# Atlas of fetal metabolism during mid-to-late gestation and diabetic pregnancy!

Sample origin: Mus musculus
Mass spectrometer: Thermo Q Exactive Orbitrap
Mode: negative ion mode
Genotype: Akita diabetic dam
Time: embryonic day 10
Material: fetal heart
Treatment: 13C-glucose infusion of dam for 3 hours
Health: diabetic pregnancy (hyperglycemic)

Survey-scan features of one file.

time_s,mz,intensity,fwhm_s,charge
283,281.098,8.2e4,16,-
283,306.058,3.6e4,22,-
283,213.012,2.3e4,28,-
283,132.090,2.0e4,34,-
286,220.092,1.1e5,28,1
286,236.979,7.8e4,22,-
286,281.062,4.2e4,25,-
286,320.084,3.9e4,22,-
286,444.198,3.8e4,35,-
286,283.088,3.4e4,19,-
286,161.092,3.0e4,16,-
286,179.957,2.8e4,22,-
286,294.094,2.6e4,22,-
286,196.072,2.4e4,31,-
286,349.086,2.2e4,16,-
286,208.072,1.9e4,28,-
286,355.187,1.6e4,25,-
286,242.985,1.3e4,13,-
289,328.099,1.5e5,16,-
289,280.078,1.5e5,22,1
289,179.066,1.2e5,19,-
289,339.926,9.8e4,25,1
289,136.006,8.6e4,28,-
289,123.987,6.6e4,28,-
289,101.979,6.3e4,32,-
289,209.948,6.1e4,16,-
289,300.119,5.6e4,32,-
289,231.098,5.4e4,31,-
289,357.937,4.4e4,25,-
289,265.104,3.6e4,16,-
289,350.081,3.5e4,13,-
289,205.082,3.4e4,13,-
289,124.983,3.0e4,19,-
289,358.053,2.6e4,19,-
289,148.969,2.6e4,22,-
289,231.943,2.5e4,13,-
289,338.930,2.2e4,22,-
289,300.093,2.0e4,22,-
289,534.231,1.9e4,19,-
289,329.085,1.7e4,25,-
289,322.114,1.6e4,19,-
289,266.089,1.5e4,28,-
292,176.055,1.4e5,31,1
292,296.073,4.5e4,28,-
292,341.119,4.4e4,22,-
292,226.067,3.8e4,28,-
292,162.939,3.8e4,22,-
292,372.125,2.2e4,19,-
292,187.084,2.1e4,31,-
292,180.029,1.9e4,25,-
292,186.957,1.9e4,16,-
292,275.071,1.7e4,25,-
292,94.982,1.5e4,25,-
292,183.102,1.4e4,31,-
296,201.112,2.9e5,41,1
296,151.025,1.0e5,28,-
296,278.124,6.6e4,28,1
296,100.052,4.7e4,38,-
296,250.067,4.4e4,25,-
296,200.002,3.3e4,60,-
296,328.974,2.7e4,29,-
296,134.081,1.8e4,25,-
296,166.065,1.7e4,38,-
299,187.071,1.6e5,29,1
299,182.936,1.5e5,118,-
299,112.014,1.4e5,28,-
299,131.009,1.3e5,29,-
299,267.073,9.3e4,35,1
299,251.031,8.5e4,35,-
299,533.227,5.1e4,38,-
299,184.932,4.8e4,175,-
299,215.987,3.9e4,28,-
299,253.050,3.1e4,38,-
299,283.133,2.8e4,32,-
299,165.029,2.7e4,32,-
299,284.144,1.9e4,22,-
299,239.051,1.7e4,19,-
299,476.170,1.6e4,35,-
299,125.899,1.4e4,22,-
302,185.027,3.0e4,85,-
302,207.025,2.5e4,16,-
302,163.014,2.5e4,51,-
302,188.035,2.3e4,25,-
302,198.004,2.2e4,66,-
302,136.014,2.0e4,19,-
302,100.039,1.8e4,38,-
305,95.024,2.2e5,32,-
305,126.018,2.1e5,29,1
305,390.133,1.0e5,38,1
305,209.041,9.3e4,22,-
305,266.063,6.3e4,22,-
305,223.992,5.2e4,22,-
305,288.059,5.2e4,19,-
305,137.023,5.2e4,32,-
305,489.201,4.8e4,38,-
305,236.953,4.2e4,41,-
305,320.161,4.0e4,16,-
305,317.100,3.7e4,29,-
305,233.021,3.2e4,19,-
305,229.007,2.8e4,16,-
305,180.001,2.6e4,19,-
305,222.026,2.4e4,38,-
305,237.950,2.2e4,35,-
305,233.066,2.2e4,22,-
305,235.092,2.1e4,32,-
305,418.128,2.1e4,22,-
305,343.898,1.6e4,28,-
305,171.040,1.6e4,29,-
305,185.092,1.5e4,22,-
308,231.023,1.0e5,19,-
308,182.899,7.5e4,19,-
308,192.032,7.2e4,29,-
308,74.023,5.5e4,32,-
308,195.043,5.5e4,26,-
308,471.191,4.0e4,35,-
308,168.027,3.9e4,19,-
308,182.929,3.2e4,35,-
308,220.936,2.2e4,22,-
308,156.004,2.1e4,13,-
308,215.047,1.7e4,22,-
308,166.956,1.5e4,22,-
308,149.055,1.5e4,16,-
308,157.061,1.5e4,32,-
308,237.054,1.3e4,32,-
311,225.064,9.0e4,22,-
311,274.080,5.4e4,41,-
311,414.170,5.1e4,26,-
311,313.930,5.1e4,38,-
311,320.010,4.9e4,16,-
311,283.078,3.7e4,16,-
311,136.039,3.7e4,35,-
311,312.980,3.6e4,22,-
311,236.004,3.1e4,19,-
311,155.034,2.9e4,35,-
311,108.011,2.9e4,22,-
311,357.133,2.5e4,19,-
311,324.068,2.5e4,19,-
311,240.087,2.0e4,41,-
311,82.028,1.6e4,22,-
311,112.998,1.5e4,19,-
311,203.092,1.3e4,19,-
311,185.056,1.3e4,22,-
315,126.904,2.7e5,22,-
315,254.015,1.9e5,16,-
315,203.066,1.2e5,28,1
315,189.039,1.2e5,22,-
315,239.987,9.5e4,19,-
315,179.020,5.5e4,19,-
315,404.167,3.4e4,51,-
315,182.012,3.1e4,29,-
315,285.093,3.0e4,19,-
315,146.063,2.4e4,22,-
315,162.018,2.3e4,41,-
315,182.020,2.2e4,35,-
315,549.168,2.1e4,22,-
315,257.924,2.0e4,19,-
315,317.995,1.9e4,19,-
315,104.034,1.8e4,19,-
315,203.055,1.8e4,51,-
315,321.058,1.8e4,16,-
315,340.053,1.7e4,19,-
315,322.008,1.6e4,13,-
315,215.837,1.6e4,16,-
315,146.040,1.4e4,16,-
318,337.044,1.8e5,32,1
318,284.015,1.2e5,16,-
318,185.021,5.7e4,25,-
318,155.045,4.7e4,35,-
318,94.992,2.7e4,25,-
318,368.072,2.6e4,13,-
318,154.050,1.8e4,26,-
318,183.040,1.8e4,19,-
318,126.986,1.7e4,13,-
318,206.077,1.7e4,13,-
318,130.013,1.3e4,38,-
318,325.071,1.3e4,13,-
321,344.074,1.2e5,16,-
321,346.090,7.9e4,16,-
321,403.112,6.1e4,19,-
321,184.967,5.8e4,44,-
321,199.014,5.8e4,25,-
321,461.118,3.7e4,19,-
321,158.045,3.7e4,35,-
321,199.060,3.5e4,38,-
321,193.035,3.1e4,93,-
321,514.098,2.5e4,35,-
321,621.212,2.4e4,25,-
321,182.056,2.3e4,16,-
321,271.064,2.2e4,25,-
321,261.072,2.1e4,29,-
321,166.022,2.1e4,140,-
324,199.046,1.9e5,35,-
324,380.988,1.6e5,35,1
324,163.060,1.4e5,35,-
324,102.018,9.1e4,35,-
324,199.049,7.7e4,32,-
324,537.088,6.8e4,16,-
324,377.036,6.2e4,25,-
324,242.078,6.1e4,32,-
324,325.036,5.8e4,19,-
